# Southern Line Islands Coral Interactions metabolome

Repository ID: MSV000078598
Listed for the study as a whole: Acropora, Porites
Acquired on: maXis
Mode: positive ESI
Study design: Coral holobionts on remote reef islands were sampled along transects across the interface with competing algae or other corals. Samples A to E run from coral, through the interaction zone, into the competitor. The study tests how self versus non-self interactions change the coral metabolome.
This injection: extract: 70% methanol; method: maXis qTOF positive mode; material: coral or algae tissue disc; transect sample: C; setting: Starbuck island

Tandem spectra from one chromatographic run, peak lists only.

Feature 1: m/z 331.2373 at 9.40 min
121.098 32
123.123 32
151.019 31
155.116 27
184.129 31
205.142 27
215.051 26
242.176 34
329.220 29
331.241 100

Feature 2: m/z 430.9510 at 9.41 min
91.009 72
123.055 64
153.105 63
158.978 88
300.699 59
313.245 74
371.224 62
373.227 100
429.338 90
429.417 58

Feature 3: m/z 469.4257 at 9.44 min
151.121 7
151.162 8
152.154 13
169.102 7
172.127 16
286.057 7
405.299 7
451.482 7
466.567 8
469.425 100

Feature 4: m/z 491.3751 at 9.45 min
137.067 60
158.980 57
252.199 59
362.267 56
379.229 67
387.358 70
489.356 77
489.388 100
489.421 79
489.463 83

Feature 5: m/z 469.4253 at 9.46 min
123.130 8
208.089 9
267.109 8
305.150 7
337.187 7
411.361 8
419.095 8
466.567 10
467.845 11
469.427 100

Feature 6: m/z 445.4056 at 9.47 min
191.127 54
226.975 52
302.801 55
308.375 47
361.347 47
399.263 54
427.325 68
443.329 62
443.399 72
445.405 100

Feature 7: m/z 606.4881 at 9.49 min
189.181 22
276.182 34
281.166 23
304.177 39
322.190 100
388.319 33
546.465 24
603.523 28
604.542 32
606.481 42

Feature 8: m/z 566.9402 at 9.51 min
158.978 41
178.184 33
193.072 29
226.971 100
520.026 31
520.623 91
521.627 30
534.385 31
563.413 37
565.413 35

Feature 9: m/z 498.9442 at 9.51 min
158.978 19
183.193 17
217.108 15
226.969 100
291.251 19
478.518 16
479.520 31
496.534 29
497.307 19
497.368 20

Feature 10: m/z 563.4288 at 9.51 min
158.983 26
184.088 33
226.970 59
246.254 26
520.627 32
521.622 38
561.359 24
561.415 27
561.454 45
563.423 100

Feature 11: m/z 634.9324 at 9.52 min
101.103 17
149.143 16
158.980 38
226.971 100
362.961 42
389.358 18
408.306 19
573.504 16
598.926 17
631.551 20

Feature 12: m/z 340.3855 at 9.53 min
97.077 17
114.105 13
115.102 13
125.110 16
128.118 15
179.161 14
215.092 14
226.277 16
338.376 16
340.385 100

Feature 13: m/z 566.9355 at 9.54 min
149.139 15
226.969 100
362.955 39
430.949 17
489.465 17
520.624 25
522.660 17
524.371 22
564.401 21
565.367 21

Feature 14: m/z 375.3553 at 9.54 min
113.032 79
125.026 100
193.100 67
261.173 84
263.193 73
287.182 76
303.206 73
330.231 75
333.229 70
338.372 67

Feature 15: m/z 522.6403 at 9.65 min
191.134 48
205.115 32
225.118 45
250.178 100
278.185 77
393.276 38
409.323 50
478.194 32
520.391 42
520.468 38

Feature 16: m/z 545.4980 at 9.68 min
108.071 31
139.176 31
158.989 32
457.498 47
483.515 42
485.454 41
527.508 100
528.505 60
543.510 84
543.583 40

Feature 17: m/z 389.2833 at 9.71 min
195.090 66
207.152 70
241.056 66
251.164 66
291.198 70
313.229 64
330.211 73
333.249 84
346.332 73
387.251 100

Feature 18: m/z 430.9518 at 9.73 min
131.082 26
149.153 27
158.979 100
177.102 29
184.908 26
241.156 29
317.219 30
333.238 28
428.341 41
429.349 30

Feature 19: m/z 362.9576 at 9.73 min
96.056 23
123.055 24
158.977 36
226.971 31
229.029 23
267.162 25
360.293 29
361.232 41
361.273 81
361.308 100

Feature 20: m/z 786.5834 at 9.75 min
203.080 16
226.965 20
430.947 22
467.570 28
573.568 17
591.568 14
705.572 18
709.413 15
728.589 15
786.582 100

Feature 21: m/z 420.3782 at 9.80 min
115.104 79
116.057 93
122.065 79
125.128 100
308.315 82
331.256 86
357.231 81
375.343 86
417.411 100
420.383 84

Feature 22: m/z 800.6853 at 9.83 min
186.138 19
223.150 20
226.969 27
314.102 21
323.141 29
379.237 19
430.962 23
797.592 47
798.585 22
800.681 100

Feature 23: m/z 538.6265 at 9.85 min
282.337 40
286.332 23
492.592 100
493.596 85
495.291 22
497.321 19
520.587 35
535.652 26
536.627 74
536.656 88

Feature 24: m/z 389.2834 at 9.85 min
132.091 7
137.086 8
208.813 8
241.848 8
259.900 8
297.133 9
387.264 10
387.308 8
387.428 7
389.284 100

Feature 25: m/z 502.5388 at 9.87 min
158.974 75
205.139 44
231.120 48
275.155 46
319.170 44
433.254 44
443.386 82
443.422 48
485.419 56
502.540 100

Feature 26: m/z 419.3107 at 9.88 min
179.115 28
182.176 31
223.118 31
267.216 31
359.280 43
417.265 34
417.279 29
417.336 32
417.393 38
419.314 100

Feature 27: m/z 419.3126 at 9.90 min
142.080 16
207.153 31
251.182 18
279.181 25
283.136 22
301.172 18
307.184 17
319.246 19
333.189 16
419.310 100

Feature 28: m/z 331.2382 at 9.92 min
123.093 17
151.119 13
213.257 13
219.069 12
261.089 15
271.174 13
277.169 14
284.185 13
316.321 12
331.235 100

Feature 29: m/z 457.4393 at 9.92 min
123.131 50
127.084 45
135.151 42
149.109 43
149.146 41
215.146 40
252.892 41
291.210 40
317.342 45
457.444 100

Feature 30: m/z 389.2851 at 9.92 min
135.084 9
139.078 8
149.143 9
161.034 9
184.029 9
237.129 14
311.265 10
387.233 17
387.271 13
389.285 100

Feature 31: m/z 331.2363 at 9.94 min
105.078 12
161.105 12
179.086 15
217.059 14
237.092 14
246.104 12
305.863 14
329.187 12
329.217 19
331.234 100

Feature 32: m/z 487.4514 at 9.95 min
113.106 28
305.174 35
373.260 33
427.350 29
443.348 28
456.289 29
471.382 43
472.485 29
484.579 61
487.451 100

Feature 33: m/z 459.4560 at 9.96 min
123.051 11
216.159 7
235.156 7
250.171 7
252.832 7
371.282 7
443.385 8
457.351 10
457.448 9
459.455 100

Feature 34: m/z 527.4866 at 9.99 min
307.334 17
339.020 18
460.471 16
480.550 16
507.009 16
525.384 18
525.474 16
525.625 25
525.915 24
527.489 100

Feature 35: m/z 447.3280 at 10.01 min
137.069 7
149.030 9
158.979 11
359.324 10
445.275 12
445.317 14
445.373 16
445.379 15
445.409 41
447.330 100

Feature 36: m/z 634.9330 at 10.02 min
158.977 11
188.178 13
226.969 100
227.972 18
293.197 11
362.954 12
557.562 9
631.578 16
632.481 13
632.541 12

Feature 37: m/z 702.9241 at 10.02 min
158.976 19
226.971 100
227.974 20
294.958 28
340.387 30
362.955 48
466.570 35
699.573 23
700.047 23
700.527 20

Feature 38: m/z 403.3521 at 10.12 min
132.992 39
150.104 100
155.020 39
232.166 47
319.241 39
345.241 56
349.189 59
401.260 63
401.287 58
403.353 78

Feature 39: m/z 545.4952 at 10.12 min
133.098 18
139.121 17
479.363 18
502.536 92
503.543 31
542.508 18
543.452 33
543.471 41
543.551 34
545.501 100

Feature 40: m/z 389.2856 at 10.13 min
119.097 10
125.066 15
134.107 8
287.257 9
287.827 9
299.854 11
305.265 9
371.279 15
387.271 12
389.284 100

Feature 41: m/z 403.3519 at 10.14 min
97.075 32
150.104 100
173.067 33
263.135 36
265.125 36
288.293 47
308.259 32
345.197 32
347.209 40
403.347 79

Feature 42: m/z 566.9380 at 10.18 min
158.975 37
226.970 100
235.163 12
256.284 15
280.314 16
289.196 13
496.878 13
520.621 31
564.416 18
565.422 15

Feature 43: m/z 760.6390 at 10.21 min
167.215 34
226.967 45
328.036 41
480.552 100
480.586 39
488.909 46
503.149 56
757.591 48
758.295 46
760.643 90

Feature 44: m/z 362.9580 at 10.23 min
90.985 12
97.071 12
126.895 13
158.978 64
226.974 35
279.197 14
303.199 16
361.216 34
361.264 72
361.300 100

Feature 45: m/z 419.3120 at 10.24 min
277.192 19
349.211 18
359.185 17
361.301 25
376.204 17
417.214 21
417.284 22
417.337 29
417.353 34
419.310 100

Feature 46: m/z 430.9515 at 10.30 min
125.104 15
158.977 100
167.081 19
214.084 15
226.965 35
291.214 15
329.216 16
415.320 16
429.290 34
429.369 20

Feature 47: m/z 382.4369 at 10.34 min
51.035 9
95.093 8
97.105 9
158.167 100
159.166 25
172.187 28
179.126 10
317.243 11
355.653 9
382.437 70

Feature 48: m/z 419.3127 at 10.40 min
189.146 18
193.101 20
284.151 15
359.285 20
363.211 22
417.286 33
417.331 32
417.373 19
417.403 18
419.310 100

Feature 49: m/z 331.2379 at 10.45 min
91.059 22
119.017 19
203.123 24
218.133 19
240.288 21
254.309 22
265.199 17
305.815 18
316.112 17
331.238 100

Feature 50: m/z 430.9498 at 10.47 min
155.086 19
158.975 100
238.901 18
259.156 16
277.166 20
302.309 18
307.184 19
361.308 24
373.229 17
429.325 22

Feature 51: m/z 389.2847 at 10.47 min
113.072 7
166.100 7
193.152 7
203.120 7
291.139 6
313.231 6
331.208 10
387.266 19
387.320 11
389.285 100

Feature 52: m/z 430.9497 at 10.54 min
150.105 7
158.976 37
159.045 7
226.970 100
227.974 16
261.169 7
428.361 7
429.193 9
429.335 20
429.363 17

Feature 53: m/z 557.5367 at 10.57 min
124.057 10
166.108 10
167.049 12
226.970 20
499.489 17
554.919 16
555.421 13
555.434 17
555.524 38
557.541 100

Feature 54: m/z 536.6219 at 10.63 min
158.976 6
284.325 6
351.207 5
473.485 4
492.570 5
495.307 5
533.413 4
534.389 5
534.603 4
536.622 100

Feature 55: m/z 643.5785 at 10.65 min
225.097 40
226.974 61
337.262 66
459.385 40
571.552 52
641.478 52
641.586 100
641.700 40
641.996 49
643.578 69

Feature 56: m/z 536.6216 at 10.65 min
123.050 4
158.977 5
254.303 6
284.323 5
299.084 6
351.281 4
436.533 4
534.404 5
534.439 5
536.623 100

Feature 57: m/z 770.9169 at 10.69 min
94.029 16
226.969 67
362.957 66
430.949 100
498.952 48
517.003 18
566.946 19
634.929 20
702.905 19
768.651 21

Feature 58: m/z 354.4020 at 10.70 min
111.058 21
125.133 19
197.148 16
243.147 17
252.288 16
265.160 17
284.325 31
298.336 26
336.390 19
354.405 100

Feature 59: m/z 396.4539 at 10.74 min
109.072 38
111.091 44
117.041 44
123.054 38
172.182 67
191.157 33
329.283 37
359.953 39
380.894 33
396.452 100

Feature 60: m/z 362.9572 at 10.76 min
158.977 42
163.089 17
177.115 14
224.127 14
226.969 27
275.191 17
277.968 12
286.731 16
361.257 52
361.301 100

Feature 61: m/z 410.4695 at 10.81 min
136.022 47
156.082 45
156.149 46
158.164 100
189.036 47
238.212 46
260.285 44
368.417 45
408.460 47
410.471 57

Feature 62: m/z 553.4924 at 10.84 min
109.076 33
110.073 26
111.129 25
121.111 26
181.063 84
254.304 46
279.144 31
550.665 62
551.404 100
551.670 61

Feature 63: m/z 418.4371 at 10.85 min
118.978 65
120.086 65
123.053 100
163.084 66
163.145 81
200.124 65
208.086 69
251.148 64
293.164 78
331.215 72

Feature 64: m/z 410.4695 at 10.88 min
110.057 19
158.166 25
183.076 18
189.105 17
265.125 17
293.160 18
311.244 18
338.237 27
339.945 17
410.466 100

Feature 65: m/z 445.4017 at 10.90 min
107.100 17
246.730 17
375.282 22
399.273 31
401.346 22
429.300 22
443.280 22
443.316 28
443.396 39
445.401 100

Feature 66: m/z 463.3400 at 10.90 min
137.074 13
175.126 12
206.161 14
233.107 13
347.298 12
445.334 12
447.346 20
461.321 16
461.378 21
463.342 100

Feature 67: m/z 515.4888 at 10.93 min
106.958 38
203.044 36
427.445 37
459.374 54
513.354 40
513.394 100
513.442 44
513.475 54
513.486 63
513.561 37

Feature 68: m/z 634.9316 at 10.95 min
226.970 100
294.967 18
362.960 99
363.958 22
396.291 16
430.955 49
631.568 26
632.521 31
632.622 17
633.391 19

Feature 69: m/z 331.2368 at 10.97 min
165.061 14
177.111 15
204.206 14
240.292 14
241.296 14
245.148 14
251.171 14
259.716 20
329.220 14
331.241 100

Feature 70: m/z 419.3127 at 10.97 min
127.044 12
247.153 13
333.267 19
357.272 16
357.342 13
359.216 14
402.345 15
417.284 38
417.332 17
419.313 100

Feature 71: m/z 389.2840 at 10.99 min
84.866 7
105.014 6
110.114 6
123.048 7
179.082 6
200.974 6
228.121 7
274.124 7
387.273 11
389.283 100

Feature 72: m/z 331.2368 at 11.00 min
124.102 12
144.138 14
149.144 12
151.110 11
155.020 10
158.106 11
163.123 13
173.068 11
269.222 11
331.238 100

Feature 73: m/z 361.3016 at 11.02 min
133.113 46
158.976 79
209.892 45
217.929 45
226.967 100
235.121 55
278.229 45
290.184 46
311.148 48
334.406 50

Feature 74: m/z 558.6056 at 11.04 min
200.977 22
216.941 43
226.969 28
441.411 23
500.501 36
556.363 29
556.447 24
556.510 21
556.964 23
558.610 100

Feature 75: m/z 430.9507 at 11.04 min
133.002 15
158.978 100
165.105 15
215.147 13
224.143 15
227.971 18
369.263 17
405.202 13
429.298 22
429.334 22

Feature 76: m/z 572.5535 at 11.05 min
123.052 19
226.969 19
545.429 14
569.382 28
569.449 14
569.498 20
569.546 17
570.510 16
570.542 24
572.560 100

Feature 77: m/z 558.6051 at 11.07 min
158.978 16
226.976 31
251.118 12
277.206 15
541.436 19
555.415 12
555.434 19
555.522 28
556.991 12
558.609 100

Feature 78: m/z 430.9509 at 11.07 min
85.948 13
108.094 13
123.127 13
158.977 100
226.972 37
262.218 13
363.268 14
371.261 13
429.288 16
429.334 21

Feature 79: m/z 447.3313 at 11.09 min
123.050 10
204.150 13
337.260 8
387.259 12
399.275 12
445.261 10
445.317 15
445.369 39
445.411 35
447.334 100

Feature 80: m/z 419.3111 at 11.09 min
137.148 12
190.068 13
320.245 12
363.203 13
379.271 12
390.246 12
417.245 20
417.295 19
417.339 28
419.313 100

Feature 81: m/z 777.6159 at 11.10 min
221.805 32
239.110 38
242.948 45
277.188 33
362.956 33
377.015 32
449.229 33
695.711 32
775.602 100
775.703 36

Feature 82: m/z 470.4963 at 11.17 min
116.061 56
116.081 36
158.977 37
172.134 100
207.156 46
259.243 37
329.238 38
340.349 92
347.378 46
358.214 41

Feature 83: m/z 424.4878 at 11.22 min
163.127 9
167.158 8
170.107 11
170.170 12
172.184 21
196.118 10
235.208 11
256.295 9
385.281 11
424.491 100

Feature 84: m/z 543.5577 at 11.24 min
215.148 72
226.968 98
249.133 100
289.244 71
320.823 61
375.248 75
436.534 78
457.480 69
541.382 61
541.551 82

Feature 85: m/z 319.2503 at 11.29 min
121.979 70
123.127 93
139.120 77
186.149 100
254.296 73
259.115 75
273.164 71
275.297 84
316.320 91
317.112 77

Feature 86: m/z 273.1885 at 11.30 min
107.097 72
121.110 59
122.111 64
183.203 100
187.155 91
203.117 69
207.893 57
222.031 74
226.268 69
243.172 64

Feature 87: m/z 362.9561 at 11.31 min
90.992 18
158.978 100
226.974 43
249.202 21
275.229 18
304.237 18
326.229 17
347.252 17
361.266 97
361.306 99

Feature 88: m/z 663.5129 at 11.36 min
158.978 33
226.968 29
495.309 46
551.385 33
552.389 28
593.330 28
607.454 100
608.457 35
661.424 30
661.526 34

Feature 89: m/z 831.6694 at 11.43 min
117.964 26
173.089 33
226.973 31
264.299 21
362.962 27
411.477 40
430.956 29
827.778 33
829.795 35
831.676 100

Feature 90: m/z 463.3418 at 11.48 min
121.071 14
335.217 14
345.243 11
401.344 11
461.259 12
461.326 33
461.365 18
461.404 16
461.452 13
463.345 100

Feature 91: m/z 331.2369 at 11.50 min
119.093 16
171.093 16
172.099 16
189.101 16
234.144 15
236.195 16
240.294 14
285.200 21
329.227 25
331.239 100

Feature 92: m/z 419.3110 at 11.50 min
185.113 14
193.108 15
242.108 13
263.184 22
273.171 13
361.266 25
417.289 30
417.313 23
417.328 18
419.315 100

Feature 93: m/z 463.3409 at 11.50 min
233.145 12
237.098 13
249.205 16
250.184 14
375.288 14
403.313 12
461.314 20
461.362 20
461.400 22
463.348 100

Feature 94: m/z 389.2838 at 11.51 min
149.070 31
183.090 37
189.007 29
205.099 48
263.177 34
265.216 32
301.200 49
333.208 39
341.233 39
387.272 100

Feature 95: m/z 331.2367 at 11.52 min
97.077 86
120.092 88
159.135 98
179.080 86
193.108 91
231.151 93
240.207 88
240.291 95
243.128 98
286.249 100

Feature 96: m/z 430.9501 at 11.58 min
90.982 40
158.907 30
158.979 65
219.051 32
226.970 100
261.176 30
291.197 31
363.267 33
371.274 34
429.376 45

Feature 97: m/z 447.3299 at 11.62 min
139.094 35
179.009 50
291.255 38
305.216 39
381.793 35
403.263 64
427.318 39
445.325 82
445.366 79
445.415 100

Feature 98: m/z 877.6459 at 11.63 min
125.145 6
212.139 12
213.129 11
214.135 7
215.145 100
216.148 39
217.126 40
389.348 6
663.524 7
685.490 6

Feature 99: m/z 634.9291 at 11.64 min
123.056 6
142.148 6
158.980 16
226.974 100
227.977 7
301.331 6
362.959 7
363.962 6
632.500 9
633.418 8

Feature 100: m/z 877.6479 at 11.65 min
191.044 8
212.138 19
215.109 19
215.145 100
216.151 12
217.126 38
218.233 13
278.131 8
333.245 10
540.954 8

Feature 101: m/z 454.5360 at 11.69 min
198.253 27
205.076 28
214.264 28
226.274 100
230.268 43
254.312 33
315.229 27
328.393 26
391.251 29
436.532 56

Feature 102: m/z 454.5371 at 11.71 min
181.902 33
226.273 75
254.310 90
258.301 68
261.170 44
306.223 36
319.246 34
385.304 37
436.532 100
437.531 63

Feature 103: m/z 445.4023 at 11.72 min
175.045 22
177.155 26
221.098 25
335.205 26
379.277 23
399.277 36
443.289 34
443.353 29
443.396 59
445.403 100

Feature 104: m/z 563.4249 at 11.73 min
158.979 36
170.071 15
226.973 100
256.287 17
284.324 21
561.386 29
561.421 30
561.473 21
561.578 15
563.431 94

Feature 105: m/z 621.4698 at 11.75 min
226.969 100
268.337 44
297.192 46
407.302 44
449.294 44
521.638 61
531.094 44
553.370 47
619.422 57
619.455 95

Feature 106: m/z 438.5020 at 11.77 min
214.235 19
263.153 12
301.207 14
303.186 12
345.317 13
418.481 14
435.351 13
436.236 17
436.292 12
438.505 100

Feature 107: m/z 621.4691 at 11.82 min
216.941 33
226.973 100
282.335 45
350.273 46
352.220 32
375.326 34
535.507 34
619.474 91
619.513 38
619.557 32

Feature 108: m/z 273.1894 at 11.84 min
103.023 52
106.078 55
125.110 42
135.017 100
171.114 41
173.106 40
174.153 53
185.145 77
204.191 55
273.193 97

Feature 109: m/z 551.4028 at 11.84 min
223.113 66
226.273 79
256.287 85
282.344 100
325.180 54
352.870 52
492.594 74
548.414 96
549.399 97
549.457 94

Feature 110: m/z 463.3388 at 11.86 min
137.108 46
349.201 46
373.301 41
401.323 39
404.367 43
460.393 38
461.329 80
461.374 78
461.406 100
461.455 46

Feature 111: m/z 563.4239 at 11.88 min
158.979 30
226.972 100
284.326 10
501.443 11
560.521 10
561.380 16
561.417 30
561.456 12
561.494 11
563.431 67

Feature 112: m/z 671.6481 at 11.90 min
105.004 69
236.119 65
294.967 66
330.171 67
347.205 81
363.338 70
382.252 65
463.424 65
583.632 100
601.512 74

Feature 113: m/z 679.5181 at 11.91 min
226.972 32
446.926 29
495.329 28
552.392 47
607.451 100
608.447 31
663.513 49
677.500 44
677.546 28
679.523 51

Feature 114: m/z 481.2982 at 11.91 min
113.145 83
265.131 80
312.116 63
404.327 65
421.173 97
478.542 100
479.246 87
479.299 72
479.345 73
479.412 88

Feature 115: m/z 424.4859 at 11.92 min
151.163 18
172.191 33
190.195 18
223.109 17
239.104 18
266.173 20
323.249 17
359.252 23
422.294 21
424.488 100

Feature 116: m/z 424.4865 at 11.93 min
115.091 32
123.127 44
172.186 100
173.193 35
224.109 32
236.082 38
338.172 36
363.186 32
365.207 32
424.491 88

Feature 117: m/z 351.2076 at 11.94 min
123.052 37
165.093 34
208.126 34
217.135 38
291.255 34
303.224 41
331.184 41
349.179 37
349.237 100
349.406 38

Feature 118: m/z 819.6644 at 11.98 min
118.111 21
158.982 26
226.974 35
267.144 16
362.961 21
430.951 23
522.650 100
523.651 50
685.500 17
817.664 23
